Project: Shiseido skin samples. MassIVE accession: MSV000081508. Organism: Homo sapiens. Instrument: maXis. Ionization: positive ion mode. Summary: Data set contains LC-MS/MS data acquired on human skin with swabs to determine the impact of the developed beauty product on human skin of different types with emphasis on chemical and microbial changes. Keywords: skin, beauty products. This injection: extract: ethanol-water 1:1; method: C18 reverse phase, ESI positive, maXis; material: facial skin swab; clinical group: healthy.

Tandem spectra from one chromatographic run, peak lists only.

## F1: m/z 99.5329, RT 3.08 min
(79.020 414), (88.023 999), (91.027 125), (97.029 295)

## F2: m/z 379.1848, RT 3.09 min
(89.059 170), (133.087 153), (182.052 152), (189.112 146), (209.057 183), (310.089 683), (318.666 137), (337.994 169), (362.870 133), (368.888 289), (374.920 186), (375.864 160), (377.129 147), (379.180 999)

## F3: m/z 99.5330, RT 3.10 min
(79.019 183), (80.991 151), (88.025 999), (88.069 23), (88.105 49), (97.029 542)

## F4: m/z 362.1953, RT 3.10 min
(133.088 62), (135.094 38), (196.956 37), (281.936 60), (302.875 50), (321.116 40), (338.906 56), (340.906 48), (351.707 38), (356.090 40), (356.923 47), (360.185 56), (360.687 76), (362.191 999)

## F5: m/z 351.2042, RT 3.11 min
(89.060 999), (155.075 218), (167.100 233), (212.053 242), (233.060 211), (241.065 215), (283.173 231), (310.089 446), (314.384 215), (319.089 435), (319.328 233), (326.873 204), (328.088 218), (349.189 415)

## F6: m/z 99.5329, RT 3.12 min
(79.020 410), (79.034 419), (80.992 150), (88.023 999), (88.098 94), (97.032 144)

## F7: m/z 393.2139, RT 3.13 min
(89.060 398), (111.045 376), (133.087 214), (155.077 170), (167.074 165), (195.123 186), (224.161 180), (287.153 198), (305.164 282), (322.959 169), (361.881 159), (375.213 170), (391.202 270), (393.208 999)

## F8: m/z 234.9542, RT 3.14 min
(138.102 87), (166.932 190), (177.029 127), (188.969 123), (193.949 89), (200.926 115), (202.958 171), (207.051 70), (216.947 154), (218.103 134), (219.051 272), (223.956 131), (229.988 76), (234.951 999)

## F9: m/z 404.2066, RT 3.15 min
(101.058 517), (177.114 586), (232.930 987), (257.863 546), (272.885 470), (304.319 476), (309.117 500), (312.370 680), (346.131 505), (390.869 662), (393.351 522), (401.696 999), (402.203 604), (402.226 615)

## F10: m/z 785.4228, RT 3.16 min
(85.037 88), (358.932 77), (434.822 76), (465.486 72), (471.063 112), (477.790 69), (486.454 94), (499.141 92), (526.109 124), (583.658 74), (677.701 67), (723.373 69), (741.339 71), (785.413 999)

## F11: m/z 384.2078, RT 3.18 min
(198.024 73), (199.097 105), (233.059 75), (256.901 71), (270.894 77), (320.892 81), (322.396 81), (327.749 73), (331.260 75), (332.895 75), (351.211 80), (368.879 110), (371.076 82), (384.206 999)

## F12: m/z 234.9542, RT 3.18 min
(156.964 74), (171.057 120), (171.945 38), (186.054 91), (191.065 28), (193.062 21), (206.042 77), (207.056 108), (209.948 85), (216.941 172), (223.046 38), (232.161 21), (233.090 101), (234.953 999)

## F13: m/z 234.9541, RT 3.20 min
(111.063 119), (145.021 106), (195.082 97), (198.043 97), (198.924 209), (200.928 36), (204.126 141), (208.069 120), (213.107 165), (216.938 174), (218.948 130), (219.060 109), (226.936 187), (234.954 999)

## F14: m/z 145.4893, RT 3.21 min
(97.996 298), (108.959 298), (116.953 48), (125.056 120), (126.929 205), (126.988 244), (128.010 295), (128.980 123), (133.019 153), (133.974 635), (135.977 596), (138.000 232), (142.984 999)

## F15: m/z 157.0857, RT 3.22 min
(97.003 15), (97.958 15), (102.973 8), (116.001 14), (116.040 24), (120.976 15), (124.960 18), (124.978 31), (133.982 109), (134.943 16), (142.984 33), (143.983 10), (152.032 14), (157.084 999)

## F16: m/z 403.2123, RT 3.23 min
(89.062 198), (133.086 296), (210.122 176), (233.072 181), (254.139 156), (262.133 205), (283.175 188), (323.850 155), (371.910 153), (381.194 183), (395.230 171), (395.735 234), (397.235 180), (403.210 999)

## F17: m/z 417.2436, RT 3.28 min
(89.059 337), (133.088 539), (134.090 151), (166.091 259), (177.114 652), (210.114 204), (233.078 999), (314.853 255), (327.202 209), (368.883 400), (369.381 162), (395.228 192), (396.889 172), (415.205 146)

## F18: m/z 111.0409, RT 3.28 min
(74.978 150), (81.523 51), (88.024 643), (90.527 334), (98.511 179), (99.532 999)

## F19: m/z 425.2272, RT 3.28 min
(82.066 115), (218.095 143), (221.142 149), (262.123 117), (276.853 147), (277.860 132), (329.882 144), (335.319 126), (341.850 130), (359.182 236), (374.105 180), (393.212 138), (422.154 126), (425.223 999)

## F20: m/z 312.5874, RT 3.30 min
(181.051 963), (215.922 224), (240.990 213), (260.913 327), (267.050 313), (276.908 396), (277.064 178), (282.885 180), (282.910 208), (294.921 999), (295.042 443), (295.919 483), (299.915 199), (301.074 665)

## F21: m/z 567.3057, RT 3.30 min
(89.061 170), (133.088 120), (239.151 54), (283.179 55), (352.092 52), (375.200 56), (415.254 59), (421.049 53), (506.824 54), (548.774 56), (560.493 53), (564.288 123), (564.784 115), (567.298 999)

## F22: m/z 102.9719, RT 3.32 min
(79.018 246), (84.960 999), (88.021 335), (97.030 280), (100.035 301), (102.973 407)

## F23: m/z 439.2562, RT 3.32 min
(89.062 999), (102.056 481), (109.030 473), (133.087 748), (134.094 631), (166.093 854), (177.113 679), (188.104 619), (221.138 793), (236.898 785), (289.855 558), (413.505 498), (420.342 473), (437.238 805)

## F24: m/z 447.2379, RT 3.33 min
(89.070 170), (133.088 247), (177.111 97), (233.066 152), (244.868 100), (251.076 97), (276.165 130), (393.191 104), (401.866 111), (428.237 104), (428.841 115), (433.218 112), (445.215 121), (447.240 999)

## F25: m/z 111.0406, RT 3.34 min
(74.971 48), (78.000 56), (79.019 338), (87.005 233), (88.024 999), (89.026 98), (91.028 156), (92.989 33), (96.011 33), (97.030 420), (99.014 107), (100.033 318), (102.030 60), (109.037 28)

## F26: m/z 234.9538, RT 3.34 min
(162.005 40), (163.174 63), (167.036 133), (175.151 131), (198.930 180), (199.923 103), (205.047 114), (209.066 91), (211.955 37), (216.936 157), (219.058 219), (225.060 163), (234.953 999)

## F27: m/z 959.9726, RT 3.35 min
(600.669 135), (624.737 112), (630.271 131), (662.823 149), (678.738 118), (751.313 112), (772.230 163), (778.341 116), (792.451 157), (798.196 133), (926.970 118), (955.722 105), (957.990 119), (959.967 999)

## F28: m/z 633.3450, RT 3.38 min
(251.080 22), (261.133 25), (305.157 32), (393.207 37), (509.784 22), (590.335 25), (601.304 23), (622.339 46), (622.849 24), (630.330 149), (630.832 225), (631.335 108), (631.841 38), (633.338 999)

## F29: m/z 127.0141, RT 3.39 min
(89.964 464), (99.005 368), (102.962 312), (114.043 999), (118.010 379)

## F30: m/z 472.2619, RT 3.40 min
(87.042 141), (89.061 339), (133.086 999), (141.058 107), (177.113 496), (185.088 108), (221.142 107), (239.147 155), (299.902 102), (371.237 146), (387.806 136), (398.856 105), (441.234 112), (472.260 172)

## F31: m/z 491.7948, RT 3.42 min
(99.062 375), (132.102 423), (133.084 999), (189.042 706), (233.069 615), (327.204 498), (333.164 400), (405.931 388), (431.110 413), (477.567 448), (477.864 404), (479.586 463), (483.275 778), (484.275 378)

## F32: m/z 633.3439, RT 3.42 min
(90.061 124), (95.052 158), (133.086 515), (181.054 121), (233.073 139), (283.177 164), (375.205 188), (428.846 153), (459.861 184), (528.802 122), (570.332 140), (630.334 142), (630.836 124), (633.341 999)

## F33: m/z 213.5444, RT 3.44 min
(88.955 158), (92.051 233), (95.088 208), (156.011 254), (165.964 187), (170.054 223), (184.025 150), (193.031 182), (193.945 119), (194.021 238), (202.031 999), (203.944 119), (211.042 126), (211.987 136)

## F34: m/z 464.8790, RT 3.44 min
(89.061 120), (291.139 89), (333.062 999), (368.880 242), (388.898 89), (390.214 98), (392.829 114), (410.842 204), (429.849 96), (442.893 109), (446.859 380), (450.232 119), (463.226 121), (464.879 460)

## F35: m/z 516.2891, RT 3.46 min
(100.079 25), (341.369 25), (383.670 27), (435.474 25), (472.304 25), (484.889 25), (485.216 46), (486.563 41), (486.897 44), (505.287 35), (507.500 31), (513.268 69), (513.790 32), (516.282 999)

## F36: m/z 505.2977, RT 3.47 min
(133.086 999), (225.870 395), (283.170 590), (327.213 565), (398.786 427), (405.262 513), (406.816 517), (435.281 392), (444.830 371), (486.930 489), (491.906 482), (498.316 423), (502.774 448), (503.274 860)

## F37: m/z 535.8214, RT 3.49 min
(89.059 288), (133.086 999), (144.083 285), (177.112 670), (231.058 260), (233.071 467), (254.142 645), (262.916 302), (283.174 318), (419.231 274), (475.203 366), (483.283 260), (487.915 272), (527.815 391)

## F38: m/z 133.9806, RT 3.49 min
(99.080 221), (113.996 208), (116.963 276), (119.051 122), (124.972 76), (133.980 999)

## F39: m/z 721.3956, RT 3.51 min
(255.162 34), (277.089 38), (349.185 62), (483.217 38), (597.178 36), (710.903 57), (718.251 34), (718.315 39), (718.381 158), (718.892 296), (719.073 36), (719.387 166), (719.884 65), (721.390 999)

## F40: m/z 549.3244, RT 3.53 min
(89.060 423), (133.087 999), (177.112 905), (188.094 164), (199.101 177), (219.125 215), (283.179 233), (298.165 213), (327.203 207), (329.695 177), (516.250 259), (547.288 206), (547.568 181), (549.317 563)

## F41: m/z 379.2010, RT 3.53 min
(89.062 566), (133.086 455), (174.070 569), (181.044 458), (233.067 644), (240.109 541), (251.081 483), (259.091 533), (262.128 408), (270.084 440), (277.099 999), (341.868 659), (357.108 634), (361.390 412)

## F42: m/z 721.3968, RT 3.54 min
(133.085 276), (207.061 93), (219.126 94), (271.152 106), (382.710 105), (462.077 102), (537.318 89), (575.789 149), (645.747 113), (710.403 144), (710.901 96), (718.885 170), (719.355 122), (721.392 999)

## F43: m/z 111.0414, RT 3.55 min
(87.155 237), (88.022 346), (90.527 329), (90.676 123), (99.532 999), (100.532 539), (108.539 899)

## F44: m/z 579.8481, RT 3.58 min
(89.061 783), (115.076 323), (133.088 884), (175.098 273), (177.110 999), (221.144 299), (239.149 266), (259.098 301), (327.208 275), (399.367 255), (438.855 275), (481.280 262), (506.582 431), (571.348 328)

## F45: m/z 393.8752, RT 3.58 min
(89.060 260), (90.065 386), (133.089 529), (218.103 309), (231.136 321), (267.104 242), (283.175 371), (306.145 247), (321.823 242), (327.202 257), (328.180 240), (354.969 255), (363.348 242), (393.872 999)

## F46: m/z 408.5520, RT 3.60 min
(133.087 798), (177.111 999), (189.045 674), (193.943 566), (207.055 524), (241.945 781), (251.080 745), (285.176 384), (293.144 517), (350.875 733), (353.863 534), (370.880 472), (388.894 508), (390.898 570)

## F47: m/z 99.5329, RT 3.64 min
(79.018 973), (80.994 577), (88.024 999), (97.009 93), (97.032 215), (98.031 241)

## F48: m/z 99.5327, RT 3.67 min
(88.023 999), (88.966 34), (91.032 451), (97.031 974)

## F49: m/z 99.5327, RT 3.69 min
(79.018 614), (88.023 999), (91.024 72), (97.029 575)

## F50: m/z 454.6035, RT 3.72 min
(89.061 542), (111.071 146), (117.092 211), (124.080 144), (133.086 999), (177.114 937), (188.111 203), (210.114 185), (221.142 248), (239.153 143), (283.175 433), (327.203 189), (328.209 127), (378.384 119)

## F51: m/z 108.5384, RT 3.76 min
(87.006 559), (88.021 424), (89.964 999), (91.027 607), (91.056 231), (97.029 768)

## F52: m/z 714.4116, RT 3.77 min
(81.035 297), (133.085 999), (177.114 746), (221.137 244), (265.160 297), (288.184 251), (324.891 283), (327.201 372), (353.219 297), (668.740 258), (701.416 313), (711.391 319), (711.929 367), (712.435 292)

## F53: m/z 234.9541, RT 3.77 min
(167.097 34), (175.028 112), (185.922 112), (192.983 163), (198.927 335), (204.085 177), (205.182 107), (207.055 95), (219.062 112), (234.951 999)

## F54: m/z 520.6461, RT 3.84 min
(89.060 463), (117.094 93), (131.072 101), (133.086 999), (134.091 120), (155.101 101), (177.115 880), (195.123 98), (221.140 206), (243.159 80), (283.179 108), (395.486 93), (498.496 92), (507.492 229)

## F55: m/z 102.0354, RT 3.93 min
(84.960 999), (88.023 300), (89.027 355), (90.926 37), (90.991 47)

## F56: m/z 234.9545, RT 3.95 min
(111.080 115), (115.007 97), (180.914 132), (181.038 97), (183.940 163), (198.933 240), (199.933 121), (200.947 184), (212.063 61), (216.954 144), (219.061 159), (224.946 145), (234.953 999)

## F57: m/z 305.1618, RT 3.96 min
(164.924 154), (177.055 145), (191.074 160), (237.030 128), (241.870 169), (242.896 131), (245.150 999), (246.154 211), (248.949 200), (258.036 151), (285.897 114), (287.142 157), (297.890 117), (303.129 114)

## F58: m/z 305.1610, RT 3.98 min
(83.048 72), (115.053 68), (147.055 42), (167.931 97), (212.916 64), (232.103 64), (245.153 341), (246.156 82), (251.083 47), (259.935 52), (270.884 63), (297.901 60), (305.157 999)

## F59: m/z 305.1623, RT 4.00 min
(185.899 228), (245.152 999), (246.152 322), (251.079 169), (258.050 201), (259.086 151), (262.081 141), (268.907 298), (274.849 77), (276.235 156), (276.293 57), (277.255 124), (286.943 241), (287.948 164)

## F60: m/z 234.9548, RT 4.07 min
(142.926 88), (165.128 205), (192.869 72), (192.945 75), (197.944 210), (198.925 195), (200.941 341), (201.079 264), (207.054 450), (216.111 258), (216.936 181), (219.058 197), (224.952 277), (234.952 999)

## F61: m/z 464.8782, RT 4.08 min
(147.098 314), (219.113 384), (256.881 314), (332.872 474), (338.893 320), (350.874 577), (392.828 734), (410.801 420), (410.840 336), (425.504 330), (428.857 715), (446.867 522), (463.277 411), (464.874 999)

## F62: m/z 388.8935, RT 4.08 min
(207.048 161), (272.906 211), (280.968 194), (292.899 171), (300.842 171), (300.906 179), (314.852 198), (329.897 201), (336.877 271), (368.880 519), (368.963 161), (370.895 309), (386.906 166), (388.893 999)

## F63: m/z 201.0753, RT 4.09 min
(137.964 57), (182.127 68), (184.971 388), (201.075 999)

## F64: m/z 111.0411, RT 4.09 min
(79.017 303), (87.996 154), (88.023 999), (97.034 200), (100.032 169), (109.038 185)

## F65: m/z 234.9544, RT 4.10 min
(133.015 149), (171.034 259), (191.058 286), (197.967 149), (199.929 149), (215.025 259), (216.944 234), (231.092 245), (234.954 999)

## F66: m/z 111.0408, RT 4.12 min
(74.976 318), (79.018 999), (91.026 533), (99.019 714), (100.033 763)

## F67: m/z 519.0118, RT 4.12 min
(139.047 213), (157.089 215), (329.900 263), (361.339 215), (370.352 200), (415.229 211), (420.799 280), (466.234 314), (480.812 236), (481.139 251), (498.489 687), (499.495 228), (507.497 999), (508.497 318)

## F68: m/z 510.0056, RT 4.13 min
(95.009 262), (171.106 255), (203.070 253), (287.157 248), (338.144 320), (363.340 262), (392.876 255), (451.989 260), (466.789 284), (480.491 342), (498.487 541), (500.499 272), (507.494 999), (507.593 265)

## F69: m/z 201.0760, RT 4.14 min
(157.914 108), (183.074 29), (184.978 83), (201.074 999)

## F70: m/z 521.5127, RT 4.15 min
(114.090 329), (197.127 318), (205.916 299), (260.072 345), (260.936 280), (434.317 305), (434.485 297), (436.492 419), (471.239 323), (498.491 999), (502.764 374), (507.501 761), (519.292 403), (519.331 441)

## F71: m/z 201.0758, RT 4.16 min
(142.929 117), (163.957 12), (180.911 74), (184.973 99), (201.073 999)

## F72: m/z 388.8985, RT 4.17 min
(243.081 123), (247.080 124), (269.901 137), (272.902 136), (274.895 151), (333.852 132), (345.891 122), (352.862 244), (368.897 134), (370.877 210), (371.382 164), (386.889 156), (387.208 999), (388.896 585)

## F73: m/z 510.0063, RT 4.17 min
(155.103 112), (177.117 160), (218.101 120), (268.930 108), (324.116 104), (355.651 152), (378.657 121), (433.951 140), (471.150 135), (495.917 132), (498.500 178), (507.259 127), (507.491 999), (508.013 224)

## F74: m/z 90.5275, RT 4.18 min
(79.017 693), (87.991 611), (88.024 999), (88.303 191), (88.523 491)

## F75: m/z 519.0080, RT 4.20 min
(133.088 607), (174.077 405), (177.094 272), (233.072 345), (305.142 293), (380.874 275), (420.374 272), (442.504 285), (444.961 337), (478.119 277), (498.492 476), (507.495 999), (508.000 748), (516.527 343)

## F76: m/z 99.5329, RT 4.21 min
(88.024 999), (97.031 331)

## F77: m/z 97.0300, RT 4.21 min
(78.998 999), (88.025 143)

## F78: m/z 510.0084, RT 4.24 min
(129.052 314), (334.878 272), (339.055 264), (373.837 377), (392.786 325), (406.866 278), (427.089 250), (438.194 278), (440.203 363), (477.820 289), (498.485 358), (506.844 250), (507.499 999), (507.680 261)

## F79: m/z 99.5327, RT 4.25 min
(79.018 225), (88.023 999), (91.037 212), (97.030 357)

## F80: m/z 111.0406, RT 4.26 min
(79.019 999), (88.024 959), (91.026 655), (95.013 486), (99.014 932)

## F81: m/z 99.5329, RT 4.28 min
(79.021 434), (81.054 25), (88.024 999), (95.891 25), (97.028 276)

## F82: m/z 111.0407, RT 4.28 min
(87.005 371), (88.023 999), (97.030 239), (98.873 65), (100.029 445), (102.022 268)

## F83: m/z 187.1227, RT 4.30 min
(84.977 63), (127.063 61), (134.945 140), (135.977 77), (152.952 152), (170.965 102), (187.124 999)

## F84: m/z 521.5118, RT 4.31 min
(133.087 349), (177.112 337), (265.886 295), (283.095 221), (283.173 202), (295.158 220), (349.901 299), (370.841 189), (427.274 192), (498.501 250), (499.520 213), (507.500 999), (509.801 189), (519.318 253)

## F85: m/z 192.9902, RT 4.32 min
(133.103 94), (152.952 233), (156.964 98), (158.990 122), (170.055 63), (174.973 999), (176.981 506)

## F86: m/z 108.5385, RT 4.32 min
(79.017 949), (90.963 157), (91.031 858), (97.011 999)

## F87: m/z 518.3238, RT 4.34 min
(161.115 172), (206.995 158), (212.164 205), (277.098 158), (321.124 160), (331.150 167), (383.003 151), (466.145 178), (471.115 163), (481.267 156), (498.491 314), (502.237 163), (507.493 999), (516.508 163)

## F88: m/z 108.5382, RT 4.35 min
(79.098 272), (88.028 173), (89.959 669), (97.030 999), (104.963 859)

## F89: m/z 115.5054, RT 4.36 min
(97.008 330), (115.503 999)

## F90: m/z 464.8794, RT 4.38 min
(84.968 316), (156.079 714), (186.034 378), (332.865 621), (362.371 316), (368.889 501), (392.836 450), (394.827 372), (410.842 624), (428.844 321), (429.848 462), (446.870 999), (448.851 429), (464.873 745)

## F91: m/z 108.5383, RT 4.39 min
(79.018 242), (88.023 999), (89.965 475), (90.941 218), (95.012 290), (97.030 542)
